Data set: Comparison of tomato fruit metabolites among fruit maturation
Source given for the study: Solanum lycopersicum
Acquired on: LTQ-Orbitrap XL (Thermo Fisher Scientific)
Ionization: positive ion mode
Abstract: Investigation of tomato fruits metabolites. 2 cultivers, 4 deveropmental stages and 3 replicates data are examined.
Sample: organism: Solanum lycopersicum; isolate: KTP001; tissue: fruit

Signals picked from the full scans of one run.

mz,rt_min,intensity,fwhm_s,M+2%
166.072,1.62,5.7e4,6,-
607.265,1.62,3.6e4,57,-
339.155,1.64,1.6e5,9,-
397.056,1.64,5.2e4,34,-
269.101,1.64,4.9e4,8,-
287.980,1.66,6.3e4,30,-
327.053,1.66,5.5e4,17,-
279.159,1.66,3.7e4,74,-
213.148,1.66,3.2e4,49,-
238.071,1.66,3.1e4,56,-
327.047,1.68,6.7e4,8,-
578.140,1.68,3.4e4,5,-
289.092,1.68,3.0e4,7,-
267.097,1.71,6.6e4,8,-
111.044,1.71,4.5e4,45,-
382.029,1.71,3.6e4,51,-
360.150,1.73,6.7e4,46,-
253.128,1.73,4.0e4,12,-
129.055,1.73,3.3e4,57,-
322.107,1.75,9.3e4,10,-
205.028,1.75,6.6e4,9,-
229.155,1.75,5.4e4,14,-
284.134,1.75,4.8e4,10,-
336.122,1.75,4.0e4,7,-
327.066,1.75,3.2e4,6,-
267.107,1.78,3.1e4,12,-
591.108,1.80,4.4e4,12,-
139.075,1.80,3.8e4,55,-
235.185,1.80,3.0e4,35,-
322.055,1.83,7.0e4,9,-
577.981,1.83,3.6e4,10,-
254.102,1.83,3.1e4,60,-
267.159,1.83,3.0e4,50,-
577.859,1.85,4.6e4,12,-
249.046,1.85,3.5e4,28,-
577.923,1.85,3.3e4,8,-
243.123,1.85,3.0e4,49,-
277.092,1.90,1.8e5,14,-
115.039,1.90,1.6e5,14,-
113.132,1.90,8.3e4,55,-
315.048,1.90,5.7e4,12,-
200.044,1.90,4.7e4,34,-
206.102,1.90,3.9e4,12,-
577.812,1.90,3.0e4,18,-
614.229,1.93,4.2e4,10,-
282.021,1.93,3.5e4,44,-
110.009,1.93,3.4e4,49,-
473.105,1.93,3.3e4,13,-
346.222,1.93,3.3e4,39,-
187.126,1.93,3.2e4,55,-
298.150,1.95,6.5e4,13,-
109.101,1.95,3.3e4,62,-
139.112,1.95,3.0e4,48,-
452.176,1.98,2.1e5,13,-
199.096,1.98,8.4e4,15,-
175.024,1.98,8.2e4,24,-
181.122,1.98,4.3e4,52,-
181.086,1.98,4.1e4,13,-
229.143,1.98,3.6e4,51,-
577.911,1.98,3.5e4,10,-
343.123,1.98,3.0e4,46,-
325.113,2.00,1.4e5,21,-
217.107,2.00,7.4e4,15,-
385.092,2.00,5.5e4,48,-
115.075,2.00,4.1e4,62,-
577.935,2.00,3.6e4,19,-
190.107,2.00,2.9e4,15,-
314.144,2.03,1.2e5,13,-
327.035,2.03,5.8e4,10,-
215.128,2.03,4.2e4,57,-
578.044,2.03,3.3e4,7,-
578.054,2.03,3.0e4,15,-
578.018,2.03,3.0e4,15,-
297.118,2.05,1.0e5,15,-
135.065,2.05,4.5e4,15,-
174.076,2.05,4.1e4,19,-
578.098,2.05,4.0e4,9,-
184.060,2.08,1.5e5,13,-
251.034,2.08,7.0e4,50,-
327.026,2.08,4.1e4,6,-
577.847,2.08,3.7e4,12,-
103.112,2.10,1.3e5,66,-
141.091,2.10,6.3e4,41,-
212.092,2.10,5.2e4,49,-
578.006,2.10,3.4e4,29,-
197.081,2.10,2.9e4,27,-
204.123,2.13,4.1e4,54,-
151.075,2.13,3.4e4,17,-
113.060,2.15,4.5e4,45,-
137.096,2.15,3.2e4,57,-
578.028,2.15,3.1e4,18,-
178.036,2.15,3.1e4,42,-
1101.696,2.15,2.9e4,50,-
207.050,2.18,2.0e5,20,-
169.086,2.18,1.4e5,56,-
163.133,2.18,1.0e5,57,-
280.995,2.18,8.0e4,48,-
182.985,2.18,6.8e4,50,-
245.006,2.18,6.0e4,19,-
157.086,2.18,5.3e4,56,-
